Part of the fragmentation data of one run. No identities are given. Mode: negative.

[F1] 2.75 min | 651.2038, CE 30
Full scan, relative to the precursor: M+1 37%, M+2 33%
m/z	Height
615.230	100
613.235	57
358.985	9
356.993	6

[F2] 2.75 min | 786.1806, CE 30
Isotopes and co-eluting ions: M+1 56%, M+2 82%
m/z	Height
750.205	100
674.140	59
786.179	5
638.172	4

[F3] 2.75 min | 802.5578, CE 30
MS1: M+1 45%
m/z	Height
802.560	100
784.547	45
752.554	22
303.224	3
750.535	2
347.259	2

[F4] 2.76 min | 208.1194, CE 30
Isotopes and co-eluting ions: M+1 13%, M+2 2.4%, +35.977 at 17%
m/z	Height
42.000	100
112.089	54

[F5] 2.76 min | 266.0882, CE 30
m/z	Height
96.958	100

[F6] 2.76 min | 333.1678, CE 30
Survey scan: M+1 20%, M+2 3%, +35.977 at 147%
m/z	Height
258.919	100
41.999	18
260.926	14
258.936	14
112.087	13
260.911	12

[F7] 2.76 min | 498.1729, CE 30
m/z	Height
235.076	100
234.084	92
188.044	76
278.083	67
279.148	54
425.099	52
142.970	45
112.035	37
134.073	35
283.264	34
409.981	20
89.969	19
302.994	17
284.271	17
235.064	15
301.985	9
281.255	8
247.085	8
70.950	4

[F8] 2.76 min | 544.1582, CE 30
m/z	Height
494.358	100
162.021	10
492.343	10
494.400	8
508.158	5

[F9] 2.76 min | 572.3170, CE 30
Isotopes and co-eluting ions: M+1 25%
m/z	Height
301.215	100
536.247	64
522.387	50
522.413	50
303.232	43
536.278	38
536.208	25
522.352	25
520.337	25
520.369	25
89.970	16

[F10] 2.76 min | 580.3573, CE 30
m/z	Height
492.343	100
542.292	30
141.056	19
305.258	11

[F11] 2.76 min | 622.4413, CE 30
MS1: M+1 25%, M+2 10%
m/z	Height
201.151	100
622.450	100
462.992	33
328.974	14
328.218	14
329.260	7

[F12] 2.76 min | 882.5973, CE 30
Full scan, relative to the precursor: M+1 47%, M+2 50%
m/z	Height
832.601	100
882.585	22
814.595	18
814.630	9
365.272	6
830.593	4

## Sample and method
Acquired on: ABI Sciex 6600 TripleTOF
Method: HILIC, negative mode
Run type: pooled QC
This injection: sample source: holobiont; chromatography: HILIC; ACQUITY UPLC BEH Amide (100 x 2.1mm,1.7um); material: Holobiont
Dataset: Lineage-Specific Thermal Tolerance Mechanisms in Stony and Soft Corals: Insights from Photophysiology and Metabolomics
